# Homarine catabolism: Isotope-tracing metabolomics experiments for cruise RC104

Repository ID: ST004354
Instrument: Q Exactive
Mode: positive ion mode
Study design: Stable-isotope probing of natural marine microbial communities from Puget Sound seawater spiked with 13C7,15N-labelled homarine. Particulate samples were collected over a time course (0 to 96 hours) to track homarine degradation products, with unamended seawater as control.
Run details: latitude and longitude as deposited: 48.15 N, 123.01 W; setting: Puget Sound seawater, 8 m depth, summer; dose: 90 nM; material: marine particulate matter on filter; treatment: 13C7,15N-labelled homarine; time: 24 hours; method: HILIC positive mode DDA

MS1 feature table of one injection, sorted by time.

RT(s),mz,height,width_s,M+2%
313,332.1853,9.9e3,37,-
313,188.1012,9.2e3,14,-
313,174.1852,8.5e3,54,-
313,212.0327,7.9e3,55,-
313,96.0642,7.8e3,179,-
313,73.0848,7.7e3,157,-
313,136.0423,7.7e3,11,-
313,186.2216,7.4e3,14,-
313,347.3054,7.3e3,22,-
313,135.0540,7.2e3,34,-
314,62.9825,3.9e4,185,-
314,141.0721,2.5e4,29,-
314,241.1157,1.6e4,72,-
314,215.0891,1.3e4,36,-
314,188.0949,1.2e4,23,-
314,278.2024,1.1e4,23,-
314,213.0944,1.1e4,7,-
314,374.1932,9.7e3,26,-
314,399.3577,8.3e3,11,-
314,473.3960,8.0e3,24,-
314,141.0509,7.6e3,20,-
315,198.0794,3.4e4,27,-
315,347.1494,2.2e4,34,-
315,181.1626,7.5e3,30,-
315,162.9844,7.4e3,59,-
317,189.0983,5.0e4,33,-
317,189.1046,2.9e4,24,-
317,231.0838,8.4e3,23,-
317,199.1692,8.4e3,76,-
317,242.1578,7.1e3,19,-
318,320.1813,8.7e3,46,-
318,243.1372,8.1e3,19,-
318,87.0558,8.0e3,166,-
318,258.1698,7.3e3,26,-
320,194.1175,3.0e4,14,-
320,145.0603,9.3e3,27,-
320,258.1084,7.3e3,14,-
320,163.0753,7.2e3,66,-
321,174.1125,1.8e4,30,-
323,344.2985,6.8e3,39,-
326,220.1178,7.2e3,10,-
329,385.3614,8.0e3,44,-
329,79.0422,6.8e3,9,-
330,100.0397,1.9e4,61,-
330,256.2633,1.8e4,195,-
330,219.1701,7.3e3,17,-
331,143.0716,4.5e4,6,-
331,114.0664,3.2e4,28,-
331,116.1072,2.0e4,33,-
331,136.0216,1.1e4,149,-
331,275.1752,9.5e3,101,-
331,129.0660,8.4e3,46,-
331,101.0794,7.6e3,33,-
331,153.0506,7.5e3,106,-
331,304.2844,7.3e3,171,-
331,296.0454,7.1e3,7,-
333,123.9409,3.0e4,34,-
333,143.0814,1.1e4,24,-
333,160.0968,9.0e3,30,-
333,493.3268,8.7e3,55,-
333,193.0947,8.3e3,20,-
333,240.2321,7.5e3,37,-
333,247.1651,6.6e3,41,-
334,192.9444,3.5e4,44,-
334,300.9976,1.8e4,32,-
334,286.2122,1.8e4,40,-
334,208.9183,1.5e4,29,-
334,217.0887,1.1e4,23,-
334,88.0221,7.3e3,9,-
334,306.1810,7.1e3,93,-
334,114.1110,6.8e3,10,-
336,140.0590,3.9e4,9,-
336,224.1644,1.6e4,198,-
336,211.1074,1.2e4,25,-
336,140.0107,9.3e3,102,-
336,371.3630,7.4e3,14,-
337,183.1604,9.1e3,62,-
337,198.1125,8.7e3,19,-
337,222.1487,8.0e3,19,-
337,109.0763,7.7e3,107,-
339,196.0823,1.1e4,13,-
339,116.1266,8.2e3,108,-
339,399.3577,6.9e3,17,-
340,126.0663,5.5e4,60,-
340,84.0579,4.0e4,14,-
340,277.9217,1.9e4,35,-
340,242.1133,1.5e4,28,-
340,98.0717,1.4e4,28,-
340,117.0660,1.4e4,35,-
340,141.0509,1.1e4,10,-
340,202.1073,7.9e3,37,-
341,208.1696,1.8e4,151,-
341,73.0767,1.3e4,54,-
341,265.1215,1.3e4,16,-
341,400.2439,7.8e3,128,-
341,240.1705,7.7e3,122,-
341,171.1855,7.5e3,13,-
343,172.0967,1.2e4,16,-
343,165.1386,1.1e4,27,-
343,229.1909,9.8e3,39,-
